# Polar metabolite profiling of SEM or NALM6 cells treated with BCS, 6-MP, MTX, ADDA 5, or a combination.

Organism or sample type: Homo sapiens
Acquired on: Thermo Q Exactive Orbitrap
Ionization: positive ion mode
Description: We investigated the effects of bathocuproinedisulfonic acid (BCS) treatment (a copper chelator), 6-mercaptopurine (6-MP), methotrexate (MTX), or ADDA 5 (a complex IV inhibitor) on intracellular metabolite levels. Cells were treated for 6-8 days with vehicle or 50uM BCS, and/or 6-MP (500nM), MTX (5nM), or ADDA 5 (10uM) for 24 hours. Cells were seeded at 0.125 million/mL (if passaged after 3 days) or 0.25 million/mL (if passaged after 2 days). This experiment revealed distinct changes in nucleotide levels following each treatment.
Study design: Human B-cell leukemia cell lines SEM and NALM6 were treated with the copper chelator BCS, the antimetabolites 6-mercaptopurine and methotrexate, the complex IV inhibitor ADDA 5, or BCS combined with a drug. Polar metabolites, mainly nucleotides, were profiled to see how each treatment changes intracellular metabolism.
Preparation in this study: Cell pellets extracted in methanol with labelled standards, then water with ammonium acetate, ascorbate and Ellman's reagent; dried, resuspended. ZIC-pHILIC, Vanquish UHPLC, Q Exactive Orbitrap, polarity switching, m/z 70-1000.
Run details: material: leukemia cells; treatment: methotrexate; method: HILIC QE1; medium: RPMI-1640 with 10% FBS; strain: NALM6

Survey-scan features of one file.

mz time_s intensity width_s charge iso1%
608.088 551 3.1e6 16 1 22
204.086 553 1.6e6 18 1 9
138.055 553 1.1e6 18 - -
99.079 555 2.4e6 36 - -
130.050 556 5.1e6 26 - -
278.086 556 4.7e6 8 - -
210.060 556 3.3e6 18 1 6
112.039 556 2.8e6 18 - -
232.081 556 2.7e6 39 1 10
192.050 556 2.5e6 11 1 5
231.097 556 1.8e6 18 - -
322.076 556 1.4e6 10 1 13
131.034 556 1.3e6 13 1 8
402.087 556 1.3e6 11 - -
258.060 556 1.2e6 19 1 12
319.076 556 9.6e5 10 - -
102.055 558 3.7e6 11 - -
165.087 564 3.6e6 6 1 4
296.097 564 2.8e6 11 - -
277.102 564 1.6e6 6 1 11
295.113 564 1.0e6 8 - -
204.050 566 2.7e6 11 1 8
191.066 566 2.2e6 13 1 7
350.071 566 2.0e6 26 1 13
291.082 566 1.1e6 18 1 10
253.104 568 1.4e6 110 1 20
102.055 569 3.0e6 23 - -
263.123 571 1.4e6 16 1 11
314.107 576 1.3e6 16 1 13
125.084 576 1.1e6 21 - -
158.154 581 1.8e6 119 1 10
74.096 581 1.4e6 44 - -
111.091 581 9.6e5 23 - -
124.087 585 1.2e8 39 - -
118.086 590 3.7e6 26 - -
347.071 592 3.5e6 13 1 12
369.053 592 1.7e6 13 1 12
98.071 602 4.8e6 8 - -
340.087 602 3.8e6 16 1 11
125.084 602 1.0e6 21 - -
210.060 608 4.4e6 13 1 8
136.061 610 2.0e6 8 - -
405.009 615 1.7e6 15 1 10
508.002 616 8.5e6 21 1 12
529.970 616 2.0e6 16 1 22
570.998 616 1.6e6 18 1 25
136.061 623 2.9e6 42 1 5
125.084 632 1.2e6 16 - -
99.079 649 2.3e6 8 1 4
100.063 649 1.1e6 8 - -
124.087 650 1.0e8 16 1 6
125.084 650 9.8e5 11 - -
364.098 654 2.0e6 20 1 14
162.076 668 4.0e6 38 - -
180.086 672 4.6e6 41 1 7
125.084 680 1.3e6 11 1 6
124.087 681 1.2e8 11 1 0
125.090 681 7.8e6 11 - -
98.071 681 2.8e6 11 1 5
99.079 681 1.8e6 11 1 6
484.975 690 2.0e6 8 1 10
502.001 690 9.8e5 10 1 12
100.063 701 1.2e6 7 - -
136.061 701 1.1e6 15 - -
98.071 703 1.5e6 15 - -
125.090 724 5.1e6 25 1 3
99.079 724 1.5e6 16 - -
98.071 726 2.2e6 10 1 5
125.090 744 4.9e6 21 - -
98.071 744 1.8e6 5 - -
166.071 758 9.8e5 8 1 4
98.071 778 1.7e6 16 - -
125.090 781 5.4e6 31 - -
184.073 790 1.2e6 10 1 6
98.071 793 1.1e6 15 1 9
125.090 796 5.1e6 5 - -
74.096 799 1.1e6 8 - -
322.076 801 5.7e6 15 1 13
344.058 801 4.4e6 16 1 12
74.096 811 1.0e6 10 - -
155.127 811 1.0e6 12 - -
98.071 813 1.6e6 5 - -
98.071 814 3.0e6 7 - -
98.071 822 2.8e6 7 - -
99.079 824 2.9e6 8 - -
100.063 826 2.7e6 8 1 5
125.084 826 1.1e6 11 - -
85.039 826 1.1e6 8 - -
74.096 829 2.1e6 7 1 5
125.084 834 1.5e6 10 1 6
124.087 836 1.5e8 18 1 6
98.071 836 4.2e6 13 1 4
99.079 836 2.6e6 18 1 5
175.118 837 4.1e7 25 1 6
136.061 837 1.2e6 18 - -
100.063 839 1.3e6 31 - -
185.127 845 1.4e7 25 - -
118.086 845 6.8e6 43 - -
136.061 845 1.2e6 8 - -
136.061 852 1.1e6 8 - -
74.096 857 2.5e6 16 - -
75.055 857 9.8e5 11 - -
125.084 858 1.1e6 25 - -
175.118 863 1.2e7 18 - -
124.087 867 9.0e7 10 - -
98.071 867 3.0e6 21 - -
99.079 867 2.4e6 20 - -
74.096 873 2.1e6 16 - -
101.071 873 1.6e6 18 - -
125.090 885 3.2e6 21 - -
98.071 885 1.6e6 15 - -
101.071 893 2.0e6 5 1 5
124.087 895 3.4e7 8 - -
101.071 896 2.2e6 5 1 4
125.090 899 3.2e6 10 1 3
124.087 914 1.8e7 8 - -
158.154 919 1.6e6 79 - -
118.086 921 5.9e6 79 - -
124.087 945 1.2e7 7 - -
124.087 957 8.3e6 7 - -
158.154 965 1.6e6 34 - -
163.071 1006 2.4e6 13 - -
163.071 1016 2.6e6 11 1 5
165.087 1029 4.3e6 10 - -
